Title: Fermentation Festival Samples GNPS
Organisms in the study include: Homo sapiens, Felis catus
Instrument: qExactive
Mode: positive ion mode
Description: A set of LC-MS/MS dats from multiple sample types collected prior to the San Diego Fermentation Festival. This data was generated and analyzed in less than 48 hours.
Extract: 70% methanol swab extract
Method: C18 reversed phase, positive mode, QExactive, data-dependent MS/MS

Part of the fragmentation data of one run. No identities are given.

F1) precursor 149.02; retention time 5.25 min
peak_mz	RelativeIntensity %
105.034	100
149.023	21

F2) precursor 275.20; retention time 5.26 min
peak_mz	RelativeIntensity %
105.070	63
107.049	6
107.086	26
109.101	22
119.086	34
121.101	10
123.081	51
123.117	5
125.096	15
131.086	15
133.076	23
133.101	32
135.080	11
135.116	6
145.101	15
147.117	27
149.096	40
149.132	5
159.117	17
161.132	14
169.032	26
173.133	13
177.127	13
229.195	16
239.179	12
247.206	11
257.189	30
275.200	100

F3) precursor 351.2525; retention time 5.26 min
peak_mz	RelativeIntensity %
105.070	30
107.086	50
109.065	12
109.101	32
113.060	12
117.070	11
119.086	18
121.101	20
123.005	9
123.117	13
125.096	19
131.085	11
133.101	40
135.117	21
147.117	31
149.132	14
151.112	100
161.132	40
163.148	13
165.127	10
171.117	11
175.148	12
179.143	9
231.210	14
241.195	10
249.221	15
259.205	10
277.216	84

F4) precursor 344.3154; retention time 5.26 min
peak_mz	RelativeIntensity %
105.034	14
106.037	7
109.101	10
163.075	15
164.079	14
240.268	5
254.284	19
266.284	16
284.294	100

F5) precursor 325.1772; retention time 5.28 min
peak_mz	RelativeIntensity %
138.979	32
156.990	100
213.052	21

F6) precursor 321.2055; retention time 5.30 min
peak_mz	RelativeIntensity %
131.049	14
137.060	100
145.065	4
163.075	52
177.091	14
261.185	4

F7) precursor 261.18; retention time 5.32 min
peak_mz	RelativeIntensity %
131.049	16
137.060	41
145.065	17
149.023	5
151.075	5
159.080	10
163.075	100
173.096	6
177.091	68
191.106	27
229.158	5
243.210	5

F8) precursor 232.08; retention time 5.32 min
peak_mz	RelativeIntensity %
105.034	100
179.001	13
197.012	63
215.022	22

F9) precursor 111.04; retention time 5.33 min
peak_mz	RelativeIntensity %
111.044	31
111.081	100
111.092	21

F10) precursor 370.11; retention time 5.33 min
peak_mz	RelativeIntensity %
105.034	100
151.111	5
163.075	54
235.005	9
253.016	14
278.219	12
357.043	5

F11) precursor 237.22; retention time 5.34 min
peak_mz	RelativeIntensity %
107.086	40
109.065	5
109.101	60
111.081	16
111.117	19
112.075	11
113.079	4
119.086	4
121.101	90
123.117	38
125.096	12
135.117	86
137.132	26
139.111	5
149.132	59
151.112	17
151.148	5
152.115	26
163.148	37
167.143	5
173.101	8
177.164	18
182.105	5
219.090	5
219.136	9
219.210	100
237.221	46

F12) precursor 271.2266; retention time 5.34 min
peak_mz	RelativeIntensity %
107.086	23
109.101	100
111.081	14
111.117	50
113.096	14
119.086	21
121.101	38
123.117	65
125.133	12
133.101	38
135.117	54
137.096	11
137.132	39
139.112	13
147.117	37
149.132	21
151.112	13
151.148	26
153.127	14
161.132	39
165.127	15
175.148	17
179.143	10
207.210	41
217.195	49
225.221	25
235.205	23
271.225	27

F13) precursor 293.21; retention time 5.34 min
peak_mz	RelativeIntensity %
105.070	13
107.086	18
109.101	11
119.085	14
121.101	12
123.080	11
125.060	32
130.979	10
131.085	10
133.101	12
135.080	10
137.096	8
145.101	9
147.117	11
149.096	19
150.984	10
151.112	31
153.054	14
159.117	9
161.095	8
163.111	16
177.127	12
182.973	9
193.158	8
212.984	9
247.205	31
275.200	37
293.209	100

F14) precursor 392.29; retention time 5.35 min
peak_mz	RelativeIntensity %
149.023	100
150.027	48
167.034	5

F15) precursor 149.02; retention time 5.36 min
peak_mz	RelativeIntensity %
105.034	100
121.029	5
149.023	32

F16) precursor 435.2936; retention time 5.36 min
peak_mz	RelativeIntensity %
101.096	7
107.071	18
111.044	16
145.122	28
155.070	100
157.086	15
163.133	40
173.081	19
217.107	13
261.133	8
317.196	4

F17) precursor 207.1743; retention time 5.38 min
peak_mz	RelativeIntensity %
105.070	13
107.086	100
133.101	10
189.163	7
207.174	14

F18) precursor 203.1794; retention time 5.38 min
peak_mz	RelativeIntensity %
105.070	50
107.086	15
109.101	46
119.086	54
121.101	16
123.117	7
133.101	23
135.117	4
147.117	53
161.132	20
175.148	6
203.179	100

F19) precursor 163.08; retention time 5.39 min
peak_mz	RelativeIntensity %
105.034	100
139.982	13

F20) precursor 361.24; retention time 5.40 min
peak_mz	RelativeIntensity %
105.034	47
106.037	24
163.075	100
164.079	86
165.052	19
180.112	12
208.107	7

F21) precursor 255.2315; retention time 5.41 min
peak_mz	RelativeIntensity %
105.034	6
107.086	61
109.101	42
111.081	29
111.117	27
121.101	82
123.117	28
125.096	31
127.113	4
135.117	100
137.133	16
139.112	50
149.133	84
153.127	25
163.148	43
167.143	20
177.164	26
181.158	16
195.138	6
195.175	6
219.210	64
237.221	31

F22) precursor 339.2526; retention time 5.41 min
peak_mz	RelativeIntensity %
105.070	18
107.086	38
109.065	12
109.102	16
119.086	16
121.101	100
125.096	12
131.085	22
133.101	17
135.117	26
137.133	10
139.112	44
145.101	13
147.117	14
149.096	19
149.133	18
153.127	10
159.116	10
161.132	10
163.148	12
167.106	23
173.132	12
237.148	16
243.211	11
261.221	15
303.231	19
321.242	50
339.251	37

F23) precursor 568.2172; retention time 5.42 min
peak_mz	RelativeIntensity %
105.034	14
149.060	100
193.086	13

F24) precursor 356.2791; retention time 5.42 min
peak_mz	RelativeIntensity %
105.070	16
107.086	36
109.101	20
119.086	19
121.101	100
125.096	12
131.085	27
133.101	14
135.117	34
137.132	15
139.112	50
147.117	13
149.096	26
149.132	17
153.127	15
155.143	13
159.117	14
163.148	15
165.128	12
167.106	32
173.132	12
177.127	11
203.127	11
237.149	16
243.211	15
261.221	20
303.230	22
321.242	68

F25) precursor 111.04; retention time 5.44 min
peak_mz	RelativeIntensity %
111.044	51
111.081	100
111.092	21

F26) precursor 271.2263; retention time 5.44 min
peak_mz	RelativeIntensity %
105.070	11
107.086	21
109.101	81
111.081	9
111.117	24
113.096	58
119.086	20
121.101	21
123.080	4
123.117	28
125.132	5
127.112	100
133.101	33
135.117	21
137.132	17
139.111	5
147.117	29
149.132	5
151.112	17
151.148	13
153.127	5
161.132	20
165.128	5
175.148	14
207.210	9
217.195	48
225.221	11
235.205	19

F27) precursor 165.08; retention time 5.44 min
peak_mz	RelativeIntensity %
105.034	74
106.037	76
107.040	91
165.081	100

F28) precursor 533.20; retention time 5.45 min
peak_mz	RelativeIntensity %
105.034	100
163.075	68
197.012	11
209.064	4
295.085	4
301.109	7
341.069	5
381.100	32
399.111	16
503.137	76
504.141	8
521.149	5

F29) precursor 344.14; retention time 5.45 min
peak_mz	RelativeIntensity %
105.034	98
106.037	52
163.075	100
164.079	97

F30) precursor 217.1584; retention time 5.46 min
peak_mz	RelativeIntensity %
111.044	9
119.086	100
129.070	6
155.071	15
173.081	16
217.158	13

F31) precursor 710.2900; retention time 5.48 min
peak_mz	RelativeIntensity %
105.034	15
163.075	15
164.079	6
365.136	52
366.139	100
367.141	99
368.144	49

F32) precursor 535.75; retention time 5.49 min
peak_mz	RelativeIntensity %
105.034	100
106.037	7
163.075	74
164.079	7
201.005	5
356.313	6
385.094	22
403.104	5
433.406	5
505.144	5
507.131	40
508.137	8

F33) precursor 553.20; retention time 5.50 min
peak_mz	RelativeIntensity %
233.078	2
333.094	32
373.124	1
431.167	21
553.204	100

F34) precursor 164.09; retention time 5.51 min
peak_mz	RelativeIntensity %
105.034	43
106.037	100

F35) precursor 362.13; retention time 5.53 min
peak_mz	RelativeIntensity %
105.034	100
106.037	13
163.075	65
164.079	34
165.081	21
179.001	6
197.012	14
215.023	4
301.038	5
319.048	6

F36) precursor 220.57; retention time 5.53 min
peak_mz	RelativeIntensity %
105.034	100
163.075	19
179.001	8
197.012	32
215.022	11

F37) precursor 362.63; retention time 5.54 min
peak_mz	RelativeIntensity %
105.034	100
106.037	21
163.075	62
164.079	38
165.081	25
179.001	5
197.012	15
301.038	4
319.048	5

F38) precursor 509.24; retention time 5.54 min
peak_mz	RelativeIntensity %
105.034	100
163.075	76
197.012	9
215.023	4
240.090	5
301.038	6
301.108	9
319.048	5
381.100	41
399.111	27
503.137	98
504.139	10

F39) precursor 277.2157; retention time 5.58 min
peak_mz	RelativeIntensity %
105.070	54
107.086	67
109.065	19
109.102	39
119.086	26
121.101	30
123.117	10
125.096	22
131.086	11
133.101	60
135.117	21
145.101	9
147.117	44
149.133	30
151.112	85
157.102	6
161.133	38
163.148	9
165.127	36
171.116	19
175.148	18
179.143	10
189.127	9
207.137	7
231.211	7
249.221	6
259.206	16
277.216	100

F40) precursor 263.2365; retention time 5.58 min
peak_mz	RelativeIntensity %
105.070	14
107.086	13
109.101	59
119.086	21
121.101	28
123.117	26
133.101	32
135.117	24
137.096	7
137.132	12
147.117	26
149.132	21
151.148	12
161.132	25
163.148	20
165.164	17
175.148	23
177.164	7
179.179	11
189.163	12
199.064	10
203.179	8
205.195	6
217.075	5
217.195	7
219.211	5
245.226	100
263.237	96

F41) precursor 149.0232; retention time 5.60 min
peak_mz	RelativeIntensity %
105.034	13
111.044	1
121.029	16
121.039	2
149.023	100

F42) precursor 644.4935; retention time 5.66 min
peak_mz	RelativeIntensity %
111.117	8
117.091	13
131.070	4
133.086	100
177.112	21

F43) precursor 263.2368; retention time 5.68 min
peak_mz	RelativeIntensity %
105.070	14
107.086	19
109.102	56
111.081	5
113.096	5
119.086	23
121.101	34
123.117	33
133.101	32
135.117	24
137.096	6
137.133	12
147.117	30
149.133	23
151.148	7
161.132	29
163.148	22
165.164	16
175.148	20
177.164	7
179.180	11
189.163	11
199.064	7
203.179	6
217.075	11
219.211	5
245.226	100
263.237	98

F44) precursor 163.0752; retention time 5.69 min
peak_mz	RelativeIntensity %
105.034	100
139.982	13
163.075	39

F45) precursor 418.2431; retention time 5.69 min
peak_mz	RelativeIntensity %
123.008	9
141.018	39
159.029	45
169.013	65
187.024	100
215.018	35
225.076	8
243.086	7
271.081	5

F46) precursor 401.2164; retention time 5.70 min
peak_mz	RelativeIntensity %
123.008	20
141.018	81
159.029	66
169.013	85
187.024	100
197.081	4
215.018	12
225.075	4

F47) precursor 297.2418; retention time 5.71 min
peak_mz	RelativeIntensity %
105.070	6
107.086	14
109.101	79
113.096	6
119.086	11
121.101	22
123.117	40
125.096	13
127.112	16
131.085	6
133.101	9
135.117	19
137.132	12
145.101	6
147.117	10
149.132	11
153.127	8
155.143	10
161.132	7
163.148	6
169.122	100
173.133	8
233.226	5
243.211	6
251.237	7
261.221	10
279.232	35
297.240	15

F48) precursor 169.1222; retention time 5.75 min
peak_mz	RelativeIntensity %
105.070	1
107.086	16
109.065	1
109.102	7
111.080	1
113.060	19
114.078	1
123.117	7
125.096	1
127.075	6
133.101	4
133.969	1
151.074	1
151.111	8
169.122	100

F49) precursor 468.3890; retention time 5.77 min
peak_mz	RelativeIntensity %
111.117	4
133.086	100
177.112	19
195.122	5
283.174	11

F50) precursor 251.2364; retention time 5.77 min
peak_mz	RelativeIntensity %
107.086	6
109.101	37
121.101	19
123.117	7
135.117	12
141.127	12
151.148	9
169.158	100
233.227	5
251.236	49

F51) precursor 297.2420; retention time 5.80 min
peak_mz	RelativeIntensity %
107.086	18
109.101	23
111.081	5
121.101	20
123.117	9
131.086	5
133.101	4
135.080	4
135.117	27
137.132	4
141.127	6
149.096	5
149.132	8
151.148	5
153.127	54
169.159	23
181.158	4
183.138	100
233.226	11
243.211	7
251.237	23
261.221	12
279.231	12
